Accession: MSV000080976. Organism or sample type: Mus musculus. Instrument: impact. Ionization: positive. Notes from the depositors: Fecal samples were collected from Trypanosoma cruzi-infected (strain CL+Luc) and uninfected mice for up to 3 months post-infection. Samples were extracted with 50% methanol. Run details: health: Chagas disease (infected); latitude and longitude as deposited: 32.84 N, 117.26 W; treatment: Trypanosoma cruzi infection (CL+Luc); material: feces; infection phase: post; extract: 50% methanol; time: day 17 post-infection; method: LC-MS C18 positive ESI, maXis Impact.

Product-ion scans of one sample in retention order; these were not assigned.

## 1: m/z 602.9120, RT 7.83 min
large, > 20 %: m/z 599.398 175.139 599.902 117.096 576.387 99.086 576.893 433.246 103.044 549.331 601.384 313.207 265.049 389.248 95.093 375.195 491.282 115.078 459.241 87.051 542.695 371.243

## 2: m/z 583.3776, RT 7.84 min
small, ≤ 5 %: m/z 554.372 117.096 447.260 389.222 554.876 117.062 175.136 505.309 331.178 233.178 331.214 563.339 555.377 157.110 131.075 255.160 390.219 99.084 545.362 506.317 547.368
large, > 20 %: m/z 583.377

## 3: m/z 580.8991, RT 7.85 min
medium, 5–20 %: m/z 331.176 99.086 255.161 448.261 577.892 108.092 487.324 547.358
large, > 20 %: m/z 554.375 554.874 117.097 447.257 505.310 175.137 577.388 563.339 389.217 117.061 339.290 555.376 131.075 389.255

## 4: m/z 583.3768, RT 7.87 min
small, ≤ 5 %: m/z 554.879 447.259 389.220 117.096 175.137 563.339 117.061 505.305 339.293 331.213 555.366 145.091 313.203 233.177 175.100 545.367 157.111 331.178 371.248 547.374
medium, 5–20 %: m/z 554.373
large, > 20 %: m/z 583.376

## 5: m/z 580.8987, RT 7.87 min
medium, 5–20 %: m/z 313.169 371.240 429.292 448.260 577.891
large, > 20 %: m/z 554.374 117.096 554.875 447.263 175.137 117.059 505.298 563.340 389.219 157.128 331.181 99.085 577.382 331.215 545.360 389.252 579.341

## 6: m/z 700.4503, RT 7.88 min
small, ≤ 5 %: m/z 131.075 175.137 233.181 664.438 103.044 115.079 99.087 623.365 157.128 449.242 333.157 507.280 255.157 681.404 313.199 447.294 186.128 391.197 565.324 665.450
medium, 5–20 %: m/z 117.096
large, > 20 %: m/z 700.451

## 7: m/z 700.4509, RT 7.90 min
small, ≤ 5 %: m/z 117.095 623.363 131.074 233.179 391.197 331.212 664.438 681.401 565.323 682.409 157.127 389.253 133.090 103.044 186.127 108.091 671.947 664.935 158.080 505.338
medium, 5–20 %: m/z 175.137
large, > 20 %: m/z 700.451

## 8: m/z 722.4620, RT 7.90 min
small, ≤ 5 %: m/z 233.178 157.109 377.180 131.074 667.387 493.266 435.223 319.141 103.046 609.352 87.051 693.464 693.951 313.202 668.400 447.285 389.253 505.339 694.463
medium, 5–20 %: m/z 117.096 175.138
large, > 20 %: m/z 722.463

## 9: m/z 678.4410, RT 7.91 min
small, ≤ 5 %: m/z 117.097 175.137 103.044 649.436 131.075 642.426 389.253 521.299 99.087 233.178 405.211 579.336 649.939 675.470 445.273 313.198 676.461 637.374 115.080 487.321 331.212
large, > 20 %: m/z 678.438

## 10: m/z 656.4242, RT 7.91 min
small, ≤ 5 %: m/z 175.136 233.181 131.076 620.410 620.912 99.086 103.044 313.198 535.310 593.355 186.130 627.425 361.191 651.392 477.263 331.214 371.241 621.414 628.436 621.912
medium, 5–20 %: m/z 117.095
large, > 20 %: m/z 656.424

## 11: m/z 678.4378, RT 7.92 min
small, ≤ 5 %: m/z 175.137 233.180 579.340 637.373 405.210 103.045 115.081 521.295 642.426 463.253 331.215 313.202 649.933 389.253 347.171 371.243 99.088 649.436 447.293 642.931
medium, 5–20 %: m/z 117.096
large, > 20 %: m/z 678.438

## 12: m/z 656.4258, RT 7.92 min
small, ≤ 5 %: m/z 175.138 233.177 477.268 419.232 651.399 593.350 389.254 313.203 627.420 303.142 103.046 99.087 627.916 147.070 157.127 535.310 157.106 620.412 621.415 361.185
medium, 5–20 %: m/z 117.097
large, > 20 %: m/z 656.424

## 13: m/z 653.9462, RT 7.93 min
large, > 20 %: m/z 175.137 117.096 651.401 233.180 103.044 477.270 627.422 620.410 157.128 447.295 650.432 186.128 389.254 87.050 313.200 361.185 620.916 535.310 115.081 99.086 627.926 593.353

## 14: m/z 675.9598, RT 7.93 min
medium, 5–20 %: m/z 131.076 99.088 157.108 191.096 447.291 672.944
large, > 20 %: m/z 117.096 672.451 175.138 649.435 579.332 521.293 463.253 103.044 108.091 405.210 637.378 233.180 186.128 347.169 389.253 649.940

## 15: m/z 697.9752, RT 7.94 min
medium, 5–20 %: m/z 681.406 623.360 693.961 333.157 103.044 158.079 449.237 389.254 507.279 133.091 565.319 186.130 695.462 331.211 671.946 233.179 255.160
large, > 20 %: m/z 694.465 117.097 694.967 175.136 671.446

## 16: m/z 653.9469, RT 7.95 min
medium, 5–20 %: m/z 447.293 313.203 652.402 87.050 303.144 331.214
large, > 20 %: m/z 117.096 175.138 627.424 361.188 651.399 233.179 157.126 535.310 650.439 419.224 103.045 593.349 389.258 627.922 477.270 157.109

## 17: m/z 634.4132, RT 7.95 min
small, ≤ 5 %: m/z 117.097 175.139 233.180 607.369 491.289 605.408 375.201 433.242 549.330 605.911 389.255 131.075 157.106 103.046 87.049 598.404 108.090 313.203 317.163 157.130 291.220
large, > 20 %: m/z 634.411

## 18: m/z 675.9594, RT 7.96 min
large, > 20 %: m/z 117.096 175.138 672.453 672.952 579.337 637.385 186.128 649.434 389.257 157.107 157.126 463.257 405.210 103.045 649.935 521.299 313.207 371.243 331.211 115.081 131.077 505.337

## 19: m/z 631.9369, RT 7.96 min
medium, 5–20 %: m/z 186.130 447.297
large, > 20 %: m/z 117.096 175.137 233.177 605.409 375.201 389.255 433.246 605.907 491.288 157.127 103.045 598.402 607.361 630.370 549.329 176.141 313.203 628.415 161.085 87.049

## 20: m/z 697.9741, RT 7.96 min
medium, 5–20 %: m/z 693.958 175.136 131.075 186.127 233.181 389.250 507.279 682.414 667.410 664.406 99.087 157.105 695.972 447.297 671.947 115.082 505.341 291.224
large, > 20 %: m/z 694.467 694.967 117.096 695.469

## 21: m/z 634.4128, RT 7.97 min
small, ≤ 5 %: m/z 117.097 433.243 175.137 491.284 375.201 605.412 103.045 313.201 389.251 549.325 605.909 607.364 99.087 233.178 317.160 115.082 255.162 161.085 631.396 331.214 157.128
large, > 20 %: m/z 634.412

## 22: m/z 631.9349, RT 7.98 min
large, > 20 %: m/z 117.096 175.139 605.410 607.366 233.180 433.249 375.202 491.285 103.044 157.126 549.326 605.912 161.087 331.212 628.410 389.249 313.199 108.091 628.924 629.439 115.082 371.248

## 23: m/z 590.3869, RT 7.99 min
small, ≤ 5 %: m/z 587.395 389.255 447.300 505.337 175.139 555.871 563.387
medium, 5–20 %: m/z 555.378 131.075 117.096
large, > 20 %: m/z 590.385 554.376 554.878

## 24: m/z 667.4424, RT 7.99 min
medium, 5–20 %: m/z 565.361 580.346 108.092 161.089
large, > 20 %: m/z 117.096 634.410 664.418 131.075 664.911 665.424 175.137 103.045 665.504 663.917 634.913 405.206 391.237 635.410 233.180 628.411 447.294 665.907

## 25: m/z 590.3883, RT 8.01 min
small, ≤ 5 %: m/z 587.392 403.232 157.126 103.080 99.086 233.177 461.282 533.015 327.183 588.430 147.124 577.368 461.248 462.271
medium, 5–20 %: m/z 555.376 131.076 175.138 117.096
large, > 20 %: m/z 590.386 554.375 554.876

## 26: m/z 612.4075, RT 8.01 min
small, ≤ 5 %: m/z 175.139 583.898 117.096 331.175 447.259 87.050 131.076 371.243 313.201 389.220 291.221 99.086 487.319 584.400 563.332 81.038 448.262 157.127 552.038 279.232
medium, 5–20 %: m/z 583.398
large, > 20 %: m/z 612.398

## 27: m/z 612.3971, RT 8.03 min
small, ≤ 5 %: m/z 583.395 117.097 175.136 447.258 389.220 583.893 505.300 563.341 157.124 584.400 331.214 87.052 371.247 233.179 108.092 313.206 186.126 331.175 279.236 99.085 176.143
large, > 20 %: m/z 612.397

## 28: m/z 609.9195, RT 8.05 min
large, > 20 %: m/z 583.896 175.137 583.396 447.262 117.096 389.217 505.298 606.909 117.060 607.059 606.722 389.255 584.401 606.414 186.130 115.082 87.050 99.086 233.181 157.108 255.161 313.204

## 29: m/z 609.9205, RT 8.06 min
medium, 5–20 %: m/z 371.240 448.265 506.305 157.108 99.087
large, > 20 %: m/z 583.394 583.898 117.095 447.258 175.135 606.406 331.174 505.306 389.219 563.346 233.177 117.060 607.392 313.202 331.213 157.123 584.393

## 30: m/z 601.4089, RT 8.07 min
medium, 5–20 %: m/z 563.340 601.407 338.212 175.140 355.216 325.213 157.127 564.351 598.374 597.875 331.174 233.183 506.308 313.202
large, > 20 %: m/z 337.208 319.198 447.259 117.096 117.060 389.215 505.300 599.427

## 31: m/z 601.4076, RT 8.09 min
small, ≤ 5 %: m/z 371.208 390.258 313.172 115.080
medium, 5–20 %: m/z 447.257 117.096 325.213 599.425 355.219 505.300 563.347 338.211 175.140 233.179 389.213 175.102 390.217 99.086 598.376
large, > 20 %: m/z 337.209 319.198 117.060

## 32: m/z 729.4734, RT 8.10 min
small, ≤ 5 %: m/z 447.294 157.109 681.407 389.250 623.365 507.283 313.203 233.181 186.128 565.319 391.196 158.079 103.041 333.155 87.049 449.241 505.331 371.243 331.216
medium, 5–20 %: m/z 117.097 175.137
large, > 20 %: m/z 729.473

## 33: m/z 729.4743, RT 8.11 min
small, ≤ 5 %: m/z 157.108 186.129 449.241 233.177 681.405 389.255 700.474 507.279 565.319 103.044 313.200 81.037 99.087 505.340 333.156 623.366 331.210 131.077 447.294
medium, 5–20 %: m/z 117.096 175.138
large, > 20 %: m/z 729.473

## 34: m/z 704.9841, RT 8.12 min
large, > 20 %: m/z 117.096 175.138 233.179 695.418 701.468 637.381 157.126 389.252 579.338 405.210 163.101 186.129 463.259 157.108 331.213 131.076 447.294 703.418 347.169 215.149 701.971 87.051

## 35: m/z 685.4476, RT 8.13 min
small, ≤ 5 %: m/z 117.096 175.138 103.044 389.254 233.179 419.228 477.272 313.202 535.311 651.392 186.128 361.189 593.349 157.108 157.130 447.296 147.069 656.444 505.338 87.050 205.112
large, > 20 %: m/z 685.446

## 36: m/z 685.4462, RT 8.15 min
small, ≤ 5 %: m/z 175.138 651.397 535.310 477.269 389.253 419.227 593.353 103.044 361.188 233.178 313.203 255.162 157.108 186.128 147.071 99.087 157.126 505.340 656.938 447.296
medium, 5–20 %: m/z 117.097
large, > 20 %: m/z 685.446

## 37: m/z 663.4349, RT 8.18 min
small, ≤ 5 %: m/z 117.096 175.138 491.283 433.241 375.202 233.179 447.292 634.429 103.045 549.328 389.252 607.368 661.463 157.109 157.127 186.130 99.087 313.206 255.161 505.333 331.216
large, > 20 %: m/z 663.433

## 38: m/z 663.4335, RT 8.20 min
small, ≤ 5 %: m/z 117.096 175.138 491.285 607.367 433.246 549.331 375.203 103.044 447.298 634.934 313.202 233.180 81.037 157.129 157.107 186.130 331.215 505.336 634.428 389.253 99.086
large, > 20 %: m/z 663.433

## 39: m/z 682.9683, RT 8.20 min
medium, 5–20 %: m/z 419.234 99.087 535.311 680.465 477.270 313.204 172.097 505.340 678.946 681.458
large, > 20 %: m/z 679.451 117.096 175.138 679.959 593.349 656.445 651.392 389.252 361.184 233.178 157.127 157.108

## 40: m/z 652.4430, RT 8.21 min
small, ≤ 5 %: m/z 608.372 447.293 87.050 99.087 650.415
medium, 5–20 %: m/z 338.280 117.097 491.285 549.329 175.140 607.371 648.912 433.240 103.045 649.418 649.926 375.201 161.084 115.081
large, > 20 %: m/z 337.275

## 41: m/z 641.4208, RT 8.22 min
small, ≤ 5 %: m/z 175.138 87.050 612.918 117.058 99.086 447.255 115.081 131.076 157.108 563.348 233.181 389.256 505.298 157.126 447.299 613.411 621.384 331.213 389.215
medium, 5–20 %: m/z 612.418 117.095
large, > 20 %: m/z 641.419

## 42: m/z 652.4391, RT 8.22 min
medium, 5–20 %: m/z 433.242 649.914 103.046 607.369 648.913 491.283 549.325 157.129 331.210 233.178 115.081 447.295 650.083 157.109 161.088 550.328
large, > 20 %: m/z 337.275 117.096 650.408 338.276 175.138 649.416

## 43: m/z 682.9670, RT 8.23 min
medium, 5–20 %: m/z 361.186 389.257 186.129 419.232 593.349 99.086 656.942 651.387 157.127 233.181 447.297 656.441 678.962 594.368 331.211 108.092 505.339
large, > 20 %: m/z 679.455 679.962 117.097 175.137 680.461

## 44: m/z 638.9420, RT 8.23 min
large, > 20 %: m/z 612.418 117.096 175.138 612.915 447.260 117.059 389.253 563.349 389.222 621.385 233.183 157.110 313.201 157.126 635.418 505.304 186.126 636.405 325.215 447.298 87.052 506.301

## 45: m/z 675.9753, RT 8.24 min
medium, 5–20 %: m/z 147.069 535.309 99.086 361.186 521.331 389.251 593.363 673.413 405.255 579.377 463.304 651.394
large, > 20 %: m/z 674.426 117.095 233.180 641.923 175.136 641.427 131.076 477.269 115.079 419.233

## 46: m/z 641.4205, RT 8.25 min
small, ≤ 5 %: m/z 117.097 612.417 612.918 389.220 447.266 175.137 233.179 117.062 505.313 389.254 563.349 621.392 186.129 371.249 613.424 313.202 157.110 331.177 99.085 331.214 506.302
large, > 20 %: m/z 641.420

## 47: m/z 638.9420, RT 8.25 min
medium, 5–20 %: m/z 331.211
large, > 20 %: m/z 117.097 175.139 612.418 117.060 612.924 447.260 389.252 389.218 233.179 505.302 157.128 99.086 635.430 621.388 313.202 81.037 563.343 157.107 331.174 635.732 291.225

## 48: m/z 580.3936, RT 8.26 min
large, > 20 %: m/z 389.254 175.139 447.294 505.337 117.097 390.260 577.362 481.265 539.311 313.208 540.307 83.094 455.275 233.172 563.371 157.128 131.076 87.051 461.281 484.803 81.036 371.247

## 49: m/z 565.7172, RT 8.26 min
large, > 20 %: m/z 117.097 389.253 447.298 145.091 331.217 563.373 553.324 175.139 429.287 505.346 313.201 437.237 133.088

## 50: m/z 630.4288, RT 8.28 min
large, > 20 %: m/z 117.096 505.298 447.260 117.060 389.216 99.087 563.342 157.128 627.458 621.391 175.138 627.413 297.286 448.264 87.048 233.181 626.920 331.176 628.474 118.100 175.100 622.378

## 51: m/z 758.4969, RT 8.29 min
small, ≤ 5 %: m/z 681.407 186.128 447.291 157.110 739.446 389.254 233.178 505.340 157.127 507.279 623.367 158.080 449.237 99.086 313.207 565.323 115.080 331.209 391.195
medium, 5–20 %: m/z 175.136 117.097
large, > 20 %: m/z 758.493

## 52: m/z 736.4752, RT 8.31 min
small, ≤ 5 %: m/z 389.251 233.178 157.126 447.294 186.127 157.109 463.256 579.336 637.372 405.213 521.297 99.086 103.044 505.336 695.418 696.420 313.202 108.092 371.243
medium, 5–20 %: m/z 117.095 175.137
large, > 20 %: m/z 736.478

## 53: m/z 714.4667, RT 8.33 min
small, ≤ 5 %: m/z 477.270 361.186 709.438 389.254 651.391 186.129 331.213 535.314 419.227 313.202 447.293 233.179 103.045 593.348 157.109 157.127 115.080 685.463 147.072
medium, 5–20 %: m/z 175.138 117.097
large, > 20 %: m/z 714.466

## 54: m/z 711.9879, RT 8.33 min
large, > 20 %: m/z 117.096 175.138 233.179 651.394 709.438 157.108 419.229 389.251 99.086 593.355 361.186 447.293 103.044 477.269 708.480 157.127 535.309 108.090 115.081 313.200 186.129 685.464

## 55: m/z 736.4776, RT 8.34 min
small, ≤ 5 %: m/z 389.252 695.421 447.293 186.130 637.377 521.295 233.179 405.214 579.336 157.107 99.086 103.044 347.169 331.212 313.199 157.128 505.334 115.081 87.050
medium, 5–20 %: m/z 117.096 175.138
large, > 20 %: m/z 736.478

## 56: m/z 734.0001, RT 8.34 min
large, > 20 %: m/z 117.096 730.491 175.137 695.422 637.382 157.110 405.215 233.180 389.255 447.295 730.998 463.252 579.336 103.045 99.085 186.126 306.281 505.335 115.080 87.051 521.293 137.112

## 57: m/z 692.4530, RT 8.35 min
small, ≤ 5 %: m/z 117.097 175.137 233.179 433.242 491.286 607.365 663.451 186.129 447.297 665.405 99.086 549.320 389.253 108.092 331.212 103.045 313.202 563.379 375.204 663.952 157.109
large, > 20 %: m/z 692.454

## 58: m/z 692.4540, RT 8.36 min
small, ≤ 5 %: m/z 117.097 175.138 389.255 665.409 186.129 607.369 433.243 313.203 103.045 447.295 491.288 375.201 157.125 663.949 549.329 233.180 331.210 505.337 115.080 99.087 663.447
large, > 20 %: m/z 692.453

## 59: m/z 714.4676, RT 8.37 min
small, ≤ 5 %: m/z 419.226 651.395 99.086 233.179 477.269 389.254 535.312 709.435 593.354 103.046 361.185 157.126 157.109 447.295 186.129 331.213 115.080 147.071 505.338
medium, 5–20 %: m/z 117.096 175.138
large, > 20 %: m/z 714.467

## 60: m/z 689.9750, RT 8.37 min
large, > 20 %: m/z 117.097 175.137 491.284 389.254 607.369 233.179 157.128 103.044 665.408 433.244 157.110 549.327 663.454 447.293 99.085 663.953 186.127 161.086 108.090 375.200 331.215 313.202

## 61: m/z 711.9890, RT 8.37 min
large, > 20 %: m/z 117.096 708.480 175.137 709.446 233.179 708.985 593.359 709.128 651.393 708.788 186.129 361.187 389.253 535.311 103.044 157.110 447.295 685.463 477.271 99.087 710.444 709.799

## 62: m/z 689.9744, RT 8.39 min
large, > 20 %: m/z 117.096 175.137 233.179 103.044 491.287 665.412 389.256 313.202 686.465 607.370 375.201 447.295 433.241 549.325 157.124 99.086 157.110 663.455 161.086 186.130 505.339 115.082

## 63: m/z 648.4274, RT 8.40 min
medium, 5–20 %: m/z 612.922 645.755 117.096 613.423 175.138 646.078 646.482 447.293 646.431 389.258 586.402 613.917 505.336 131.075 157.126 645.083 403.241 233.176 115.083
large, > 20 %: m/z 648.427 612.419 645.428
